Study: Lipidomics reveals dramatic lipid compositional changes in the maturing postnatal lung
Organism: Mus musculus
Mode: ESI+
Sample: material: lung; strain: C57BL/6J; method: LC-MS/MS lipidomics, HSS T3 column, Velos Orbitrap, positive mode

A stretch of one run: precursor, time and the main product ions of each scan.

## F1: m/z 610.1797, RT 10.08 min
mass_to_charge: [489.0538,418.9910,415.0338,400.9808,373.0793,355.0675,344.9746,299.0599,285.0078,281.0494,268.9760,266.9982,239.0933,225.0419,221.0827,167.0543,149.0437]
I: [1,7,8,10,2,100,6,22,31,12,1,2,17,3,23,5,16]

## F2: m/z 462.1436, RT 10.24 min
mass_to_charge: [445.9144,445.0587,443.9168,439.9106,430.2438,429.1034,421.0475,419.1477,418.3061,417.2104,404.3040,403.1955,401.7805,398.3157,390.3542,385.2349,371.1492,370.4117,367.0988,363.0804,304.1671,301.2854,289.0862,259.2051,258.1731,241.1258,217.1246,215.0739,213.1294,189.0760,177.1378,175.1640,163.1755,161.0046,159.0723,119.0079]
I: [3,100,9,3,2,1,2,3,3,7,2,1,2,2,2,3,12,2,1,2,1,2,2,1,2,3,1,3,2,2,1,3,1,3,1,2]

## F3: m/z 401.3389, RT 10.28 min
mass_to_charge: [384.3705,383.3192,366.3112,365.2732,357.1837,356.2511,355.1889,343.3703,341.9862,341.0875,338.2731,329.3148,327.2543,323.3602,313.2568,309.1815,303.3365,301.2175,300.1661,299.2391,296.2753,291.1636,275.2707,273.2840,271.1339,267.2241,259.1187,257.1949,255.2073,253.1938,243.1873,231.1336,225.1327,221.1469,201.1471,175.1775]
I: [14,100,3,37,5,7,6,3,3,7,4,6,6,3,3,4,3,19,11,3,3,4,10,10,3,6,4,16,8,3,3,3,3,3,3,5]

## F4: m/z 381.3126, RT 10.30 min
mass_to_charge: [364.1253,363.2128,353.3555,338.1134,336.4029,322.3164,321.1981,317.1638,309.1600,299.2146,295.2059,291.2171,283.2268,281.3115,279.2484,275.3263,271.2921,269.1259,253.2249,251.1407,243.2350,241.0824,239.1928,231.1940,227.2586,225.2639,215.1558,205.0423,201.1515,197.1458,187.2208,178.0909,159.0316,141.0413,127.1481,120.9697]
I: [12,100,7,2,23,10,13,3,3,3,5,2,4,4,3,2,4,5,3,6,3,4,3,3,4,3,3,2,7,3,2,4,2,3,5,2]

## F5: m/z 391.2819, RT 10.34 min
mass_to_charge: [374.1395,373.2074,368.0065,348.1849,347.1095,346.3601,345.2320,333.2843,332.2745,330.9601,328.1954,318.1734,291.1452,280.2542,279.1194,261.0908,251.0954,239.1848,237.2447,229.2704,189.1808,166.9540,151.1267,148.9535,124.0419,113.0829]
I: [7,18,1,2,3,5,2,11,4,4,5,2,2,4,93,27,2,2,1,2,1,20,1,100,1,33]

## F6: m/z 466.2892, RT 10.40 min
mass_to_charge: [466.2827,457.2112,451.1801,449.2158,448.2195,444.1171,441.3567,423.0546,422.1461,421.3447,416.6583,413.3607,407.1738,406.1451,405.4962,403.1277,385.2677,379.1902,378.0930,343.2686,317.2002,306.1761,259.0257,245.9371,215.0918,185.0160,184.0090,171.1612,104.0400]
I: [3,2,1,19,100,1,1,3,4,5,1,3,5,4,1,5,2,1,1,1,1,2,1,1,1,2,56,1,6]

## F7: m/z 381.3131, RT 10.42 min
mass_to_charge: [367.2995,366.1969,365.1855,348.2756,347.3858,339.7988,338.9352,325.1173,323.1536,320.1956,310.1797,301.3286,295.1259,284.1899,281.1457,271.2620,267.0437,253.1872,251.0510,247.2283,241.1100,240.1872,229.0906,227.0766,215.1606,179.0855,176.1456,175.1570,163.1527,161.1711,119.0551,117.0599,113.0984,103.1045,97.0561,95.0386]
I: [10,16,100,7,4,9,23,7,33,7,6,5,4,4,5,5,5,5,4,43,5,4,4,4,3,7,7,13,12,5,3,3,3,20,5,9]

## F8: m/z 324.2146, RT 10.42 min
mass_to_charge: [306.2329,306.1654,282.9970,264.9072,264.2047,239.8677,220.2554,209.1659,181.9815,180.9773,169.2090,106.8915]
I: [38,41,93,35,39,26,25,43,31,100,33,31]

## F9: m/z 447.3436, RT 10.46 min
mass_to_charge: [391.1409,389.2201,374.1962,373.1936,372.0196,361.0269,360.1808,359.1779,353.1854,347.1754,346.1656,345.1584,344.1845,335.0764,311.2572,297.1229,241.0606,165.0301,155.0093,149.0229,128.9511,113.9826,98.0167,97.9282,95.0249]
I: [46,100,11,3,1,3,4,1,100,2,29,4,5,2,2,15,5,14,4,5,1,1,1,1,2]

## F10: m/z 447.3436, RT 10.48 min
mass_to_charge: [432.0390,431.1143,430.3857,429.2415,419.2524,405.8580,404.0181,402.8584,392.0497,391.1314,390.1751,389.2011,386.9462,384.2281,360.9290,354.2160,353.1830,317.1135,311.1919,307.1785,305.2010,293.2559,289.0745,273.1855,167.1432,148.9908,141.0934,85.0541]
I: [3,23,13,13,1,1,4,5,3,23,4,100,1,1,2,1,19,2,10,9,1,1,29,1,1,2,21,6]

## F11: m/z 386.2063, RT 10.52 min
mass_to_charge: [369.1630,368.2657,350.3262,344.9304,342.0440,341.1963,333.2000,328.1261,326.9996,326.2089,323.0686,312.2318,311.1838,302.2964,299.0481,298.2312,294.2065,293.3613,286.1423,263.2589,261.2993,242.1642,240.9467,238.0908,213.2193,207.1572,197.0719,189.1306,186.2271,176.8537,173.0497,171.1484,162.0522,157.1995,151.0806,136.1014]
I: [34,100,5,7,10,25,4,7,10,6,7,3,2,3,4,3,4,3,2,3,3,4,3,4,3,4,3,3,5,4,3,2,4,8,3,3]

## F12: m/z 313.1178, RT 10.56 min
mass_to_charge: [296.1569,295.0911,293.2000,285.1612,283.0976,281.2653,277.1430,272.0673,271.2079,269.0234,267.2250,257.0508,255.1549,253.1747,243.1559,239.8269,239.0992,237.1158,235.2132,226.9372,225.1225,222.8698,217.1193,213.0896,205.0611,203.8232,183.1090,179.1158,175.0499,167.0396,165.1104,148.9977,129.1656,109.0826,91.0816,83.0252]
I: [10,46,3,22,4,9,9,4,19,5,16,36,8,35,4,3,27,4,5,3,7,4,4,4,100,3,13,3,4,3,6,22,5,5,22,14]

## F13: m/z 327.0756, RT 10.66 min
mass_to_charge: [309.8993,309.1464,299.1543,295.2358,291.1982,286.1371,285.1433,283.0878,282.0956,281.2256,271.0697,268.1154,267.1296,261.1957,257.2421,253.2655,250.9191,239.1473,227.0898,225.0815,221.1064,219.1846,213.1479,207.1270,199.1080,193.1064,191.0445,185.0900,183.1663,175.0058,171.0961,163.0764,161.1335,137.1661,123.0401,119.0259]
I: [11,77,9,5,36,5,8,8,5,19,12,5,28,3,4,29,100,3,7,6,6,5,10,6,9,3,4,7,6,22,4,10,3,3,8,3]

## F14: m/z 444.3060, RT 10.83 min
mass_to_charge: [435.8061,435.1362,429.1440,427.2548,426.1789,418.1412,412.2311,410.9716,401.0159,400.1581,399.2678,388.3883,386.8953,384.9083,381.1898,368.2474,367.3347,363.0983,362.0823,359.2320,353.1280,342.8453,339.3373,334.2576,326.1880,325.2069,324.2843,311.1704,307.2124,297.2160,281.1694,265.2372,258.1408,250.1251,205.1210,157.1143]
I: [21,6,53,56,49,9,16,7,17,20,100,5,7,6,20,7,20,13,5,4,7,11,18,7,5,7,4,5,6,6,15,11,5,5,7,5]

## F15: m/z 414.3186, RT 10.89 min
mass_to_charge: [414.3235,397.1837,396.1815,372.2011,371.0877,369.2111,360.3039,356.1744,355.1876,354.3829,352.3435,351.2359,337.3463,327.3021,285.0953,280.0060,270.2239,255.2197,254.1973,253.2155,239.2354,235.2121,217.1732,211.1531,204.0914,193.2230,175.1955,165.1032,151.1277,147.0628,145.0078,137.0660,123.1051,111.1524,103.0208,95.1173]
I: [100,10,10,1,1,7,1,2,28,2,2,6,3,2,2,1,3,2,1,6,2,5,10,47,1,16,2,2,2,3,16,5,2,6,2,2]

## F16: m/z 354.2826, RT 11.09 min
mass_to_charge: [344.7780,337.2086,336.2994,326.2650,310.2829,309.2663,299.2053,297.1183,296.0785,294.1891,280.2641,268.9762,266.9446,255.1617,199.0728,175.8746,175.0198,118.9335,103.0258]
I: [1,33,12,1,2,4,3,1,1,2,2,1,6,9,2,1,65,1,100]

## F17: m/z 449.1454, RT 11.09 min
mass_to_charge: [449.1455,416.2395,393.0829,391.2239,368.1380,346.1881,345.8697,344.0169,337.0213,313.2679,288.1339,262.0773,260.9903,189.1655,155.0086,147.1159,136.9988,119.0514]
I: [26,5,29,7,4,3,3,3,53,4,3,3,100,4,9,18,8,3]

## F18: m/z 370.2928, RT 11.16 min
mass_to_charge: [355.0913,353.1975,352.2529,339.3456,335.2632,334.1974,329.1380,328.1602,326.9272,325.2314,313.1267,312.1883,311.1894,310.1924,307.1557,300.2536,282.0225,269.0891,267.1285,255.1601,241.2401,227.2490,222.1300,210.0022,209.1271,195.0338,192.0345,191.1209,156.9483,149.0804,144.1667,139.1348,137.0825,135.1075,121.1051,84.9745]
I: [4,7,8,1,1,1,11,2,2,6,2,11,100,5,4,1,1,2,1,3,3,3,1,2,19,4,2,8,2,2,2,1,1,4,1,15]

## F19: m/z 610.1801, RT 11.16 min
mass_to_charge: [505.1989,489.0539,418.9929,415.0354,400.9820,373.0783,359.0233,355.0677,344.9732,299.0598,285.0081,281.0491,268.9766,266.9978,239.0932,225.0411,221.0828,184.0724,167.0545,149.0438,133.0847,105.0695]
I: [1,2,8,9,7,2,2,100,5,23,33,10,1,2,16,2,26,1,5,16,1,4]

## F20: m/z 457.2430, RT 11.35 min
mass_to_charge: [441.2293,440.1280,439.2286,436.9211,434.9424,430.8614,426.2362,425.2641,421.3586,417.0523,415.2438,413.0375,412.2493,411.3245,401.2122,399.2731,397.8682,397.2386,394.3004,393.2491,390.2987,380.2659,376.1526,375.2639,372.9612,365.1711,354.3400,325.2862,313.7982,309.2462,305.1224,292.9892,271.2015,219.1769,177.1109,156.1616]
I: [12,26,94,4,6,7,5,52,5,7,7,19,15,6,10,100,10,22,9,13,6,4,4,4,7,7,4,13,6,12,6,4,5,5,11,10]

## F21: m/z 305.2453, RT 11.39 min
mass_to_charge: [288.1587,287.1891,285.1915,277.2496,273.1417,269.2342,267.2651,264.1844,263.2422,261.8265,260.9792,260.0393,259.2064,249.1984,248.2450,245.1103,235.9920,235.0511,229.1709,223.2507,221.0673,209.1819,207.1830,203.1328,202.1931,193.0999,191.1356,181.1030,179.1001,177.0605,163.0595,151.0856,149.0625,137.0771,135.1541,123.0628]
I: [36,76,4,3,5,17,3,28,5,3,8,3,9,10,3,32,8,100,3,6,9,6,8,4,3,6,5,3,5,7,5,4,3,6,4,6]

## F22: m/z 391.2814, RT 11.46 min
mass_to_charge: [374.1597,373.2556,371.0243,357.3412,347.9004,347.0474,346.2430,333.1263,332.0122,330.9360,328.2163,321.1453,306.8753,303.1153,283.1931,280.0738,279.0599,261.0945,259.7623,247.0363,189.0873,166.9811,148.9989,137.1286,127.1669,113.0376]
I: [4,12,1,1,3,3,2,2,2,5,2,1,1,1,2,1,92,25,3,2,1,19,100,1,1,33]

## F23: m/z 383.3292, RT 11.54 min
mass_to_charge: [367.4134,366.2180,365.2534,355.1211,349.3546,347.3759,339.9656,339.1174,338.3897,337.2253,328.1136,327.2271,325.1170,324.1476,323.0498,319.1165,313.3504,309.1816,297.1356,295.2979,285.2906,280.2990,271.2366,261.2820,257.2293,253.1651,247.2221,229.2430,219.1478,199.1893,197.1562,187.1703,175.1003,165.0894,163.1410,123.0595]
I: [9,21,100,32,8,9,8,12,13,6,5,7,23,28,68,6,10,9,6,7,6,16,17,8,22,12,91,7,14,7,12,7,16,5,18,10]

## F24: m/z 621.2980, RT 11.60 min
mass_to_charge: [611.4804,604.8472,604.2311,603.2474,599.4335,592.1195,589.2130,586.3581,584.7898,577.9143,576.8016,565.3052,560.9393,558.4146,552.1903,537.3958,536.4364,491.3451,479.1811,472.3258,467.2251,392.9484,386.9486,369.4153,362.2563,361.2205,343.2046,335.0623,313.2846,309.0340,303.1606,287.2792,269.1822,259.1820,238.7305,191.0856]
I: [2,3,22,44,4,3,3,4,3,5,17,2,8,4,3,2,3,4,3,2,2,2,3,2,3,100,2,2,2,2,4,10,7,2,3,4]

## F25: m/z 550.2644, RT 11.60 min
mass_to_charge: [449.1451,393.0836,369.1208,355.0724,337.1597,337.0198,299.0594,295.0992,281.0480,261.8008,260.9898,239.0930,235.2850,225.0409,221.0825,220.0859,205.9281,168.8276,167.0542,149.0437,131.0111,127.9641,119.0421,111.1097,95.0850]
I: [100,69,6,3,2,5,11,5,5,2,2,22,2,21,31,2,2,2,8,14,2,2,2,2,3]

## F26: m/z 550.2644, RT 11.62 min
mass_to_charge: [533.1628,532.2858,506.1974,505.3800,504.5043,495.2223,494.1857,449.0886,443.1271,369.1223,295.0986,221.0531]
I: [16,3,2,3,1,3,100,17,3,6,3,4]

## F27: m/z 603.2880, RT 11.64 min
mass_to_charge: [586.4526,585.3563,581.3874,577.1558,561.1747,560.0258,559.0626,558.1920,547.5707,546.2189,545.3284,543.2034,541.2214,536.7690,535.5080,530.3573,529.2719,516.5359,514.9989,491.4992,441.3380,399.2875,389.3665,362.3341,361.3219,349.3480,343.3105,335.1376,317.0602,287.2417,269.1888,265.3077,198.9584,191.1664,174.2229,173.0101]
I: [9,53,7,8,5,7,19,9,9,5,100,7,4,7,3,8,15,5,3,10,3,4,5,4,61,4,7,6,21,22,41,5,5,4,3,5]

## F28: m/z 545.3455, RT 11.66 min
mass_to_charge: [536.3520,528.2305,527.2259,525.2695,524.2728,518.8530,515.0573,514.2135,502.8603,502.1638,501.2283,500.5882,499.0683,489.1407,487.2948,486.2921,485.2821,482.4155,478.2209,475.2086,471.2823,464.3344,463.0492,453.4234,446.0603,403.1415,397.0454,386.8413,373.4491,370.3661,361.2842,351.0216,345.1921,310.1909,307.0506,209.0186]
I: [28,76,100,33,38,28,29,26,27,36,75,41,22,15,38,55,74,43,64,20,56,32,39,16,28,19,17,26,41,15,53,16,21,17,21,20]

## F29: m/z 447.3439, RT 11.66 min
mass_to_charge: [421.1130,416.3323,389.2193,374.1981,363.1552,361.0224,360.1774,353.3832,346.1651,344.1833,343.0120,311.2587,149.0224,147.9026,141.0628,133.9799]
I: [2,1,100,7,2,4,2,2,23,2,3,2,6,2,2,1]

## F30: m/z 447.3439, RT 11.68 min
mass_to_charge: [439.1954,432.2941,431.0933,430.1431,429.1658,405.1691,403.9513,403.0856,402.2410,401.2786,400.4553,390.1371,389.1885,388.0017,387.0026,384.0845,375.1837,366.0197,364.8610,363.2212,360.9940,344.0026,321.0692,311.2409,307.9495,307.0408,301.2220,289.0254,240.1480,149.0307,141.0555,85.0520]
I: [1,2,25,7,17,1,2,5,7,2,1,6,100,2,6,2,2,2,2,2,3,2,2,3,1,10,2,32,2,2,14,6]

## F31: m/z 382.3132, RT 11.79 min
mass_to_charge: [365.2068,364.2392,360.1440,352.2846,338.9262,337.2004,326.0988,323.2007,322.3310,319.1682,318.2534,299.3119,291.1516,287.2065,284.1828,273.2678,267.0374,264.3214,261.0941,255.3147,247.2061,239.2986,231.0872,221.1701,219.1025,216.0850,215.0776,203.0909,193.2478,175.0267,165.1522,163.0492,157.0988,155.1933,137.0746,103.0313]
I: [46,80,8,15,23,22,6,19,33,7,6,3,4,3,28,6,5,13,11,5,13,4,11,9,5,4,5,4,4,58,3,7,5,5,5,100]

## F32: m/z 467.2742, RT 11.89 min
mass_to_charge: [458.9445,451.6836,450.7689,450.1186,449.1491,444.7682,443.2815,437.0610,433.2847,432.2712,429.9015,425.4685,423.9592,423.2245,422.3393,421.4458,414.1065,411.1546,410.3885,407.8865,407.0203,404.0807,396.7961,395.0583,385.0807,383.9635,383.1928,354.2219,353.2958,324.7082,313.1646,295.2443,239.2600,203.2560,194.1814,184.0801]
I: [6,7,5,14,100,5,6,5,4,7,4,15,5,22,9,16,4,7,9,6,41,5,5,9,12,4,4,9,5,6,6,10,4,8,5,9]

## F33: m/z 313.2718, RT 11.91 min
mass_to_charge: [296.1950,295.2122,281.2318,277.2324,272.0061,271.3297,267.2570,263.2678,257.1950,255.1219,253.8733,253.0815,243.2891,241.0176,240.0836,239.0392,235.1357,225.1340,213.0551,205.0446,204.1752,196.0182,195.0885,184.9712,183.0789,148.9654,137.1301,125.1556,123.1074,119.0178,111.1164,109.0906,99.0770,97.0994,91.0516,83.1118]
I: [4,42,6,3,4,12,16,3,21,2,6,24,3,7,6,37,3,4,3,100,10,2,3,3,12,21,3,5,9,3,6,7,2,3,32,2]

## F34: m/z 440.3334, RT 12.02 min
mass_to_charge: [423.2724,422.3383,404.1649,396.0151,395.2198,384.4082,381.2334,377.3222,363.2979,325.3614,321.2766,297.1603,281.1406,279.1456,261.3062,255.1028,243.9693,243.2163,240.0236,237.2698,219.2160,215.0709,184.1435,177.1146,173.1491,163.1342,159.0970,149.1107,144.9901,144.0465,135.0812,123.0746,121.0237,109.1231,107.0758,95.0872]
I: [100,21,4,6,16,7,32,13,15,5,6,10,4,14,12,5,6,18,4,17,39,4,7,6,5,7,6,6,18,4,10,11,11,7,4,4]

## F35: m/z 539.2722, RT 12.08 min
mass_to_charge: [523.1705,522.1563,521.2642,517.2610,506.1285,495.9029,494.9809,492.5614,478.9735,467.4488,466.2854,465.3909,456.9610,451.2430,445.1773,436.2433,420.1180,419.1902,417.1909,401.0887,386.3483,385.2592,367.3214,363.1271,354.3889,312.3148,311.1922,294.1610,293.1369,284.0119,283.1794,282.2296,227.2222,211.1150,191.2360,155.0434]
I: [2,96,79,3,36,2,17,4,11,5,5,3,2,3,4,2,2,2,4,2,3,100,7,4,4,4,47,2,35,11,7,8,3,7,2,3]

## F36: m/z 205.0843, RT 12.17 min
mass_to_charge: [188.1468,187.1799,176.9043,168.9824,163.9958,163.1142,162.1212,161.1004,159.0635,149.0768,147.1044,145.8426,144.9967,142.9980,125.1352,112.0904,109.0619,102.1321]
I: [14,22,2,2,2,23,1,2,5,37,2,7,100,2,4,2,9,1]

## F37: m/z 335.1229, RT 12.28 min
mass_to_charge: [317.9649,317.1606,314.8558,313.9435,307.2241,303.1155,298.1038,294.0200,293.0071,292.2271,290.9229,290.1317,289.0962,278.8975,277.0118,276.0103,275.0334,261.0855,250.9474,250.0399,247.2143,233.1325,229.2794,223.0056,219.1951,206.1785,195.0556,191.1927,167.0901,164.0822,151.8670,149.0210,133.0877,123.0806,121.0514,98.0546]
I: [10,100,6,20,5,9,7,5,13,12,6,8,19,8,7,5,26,9,5,12,5,24,7,6,7,10,67,11,11,7,5,9,8,10,5,7]

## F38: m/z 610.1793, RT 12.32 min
mass_to_charge: [505.1992,489.0462,431.2115,418.9924,415.0337,400.9815,373.0794,359.0255,355.0674,344.9738,299.0598,285.0076,281.0494,239.0931,225.0406,221.0827,184.0724,167.0543,149.0436,91.0567]
I: [5,1,2,6,9,10,2,2,100,7,22,31,11,15,3,24,3,5,14,1]

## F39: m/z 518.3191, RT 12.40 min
mass_to_charge: [509.4444,501.2860,500.3047,488.8291,474.9851,473.4462,459.2545,458.1765,455.3837,184.7816,184.0365,125.0175]
I: [3,23,97,1,1,2,3,2,1,3,100,2]

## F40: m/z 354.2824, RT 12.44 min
mass_to_charge: [337.1309,336.2451,319.3151,309.1399,299.1178,295.0728,294.1465,291.1972,280.2306,277.2581,267.0183,255.1107,211.0876,199.0148,175.0186,163.9999,103.0286]
I: [55,11,2,4,5,2,2,2,1,1,4,12,1,4,72,1,100]
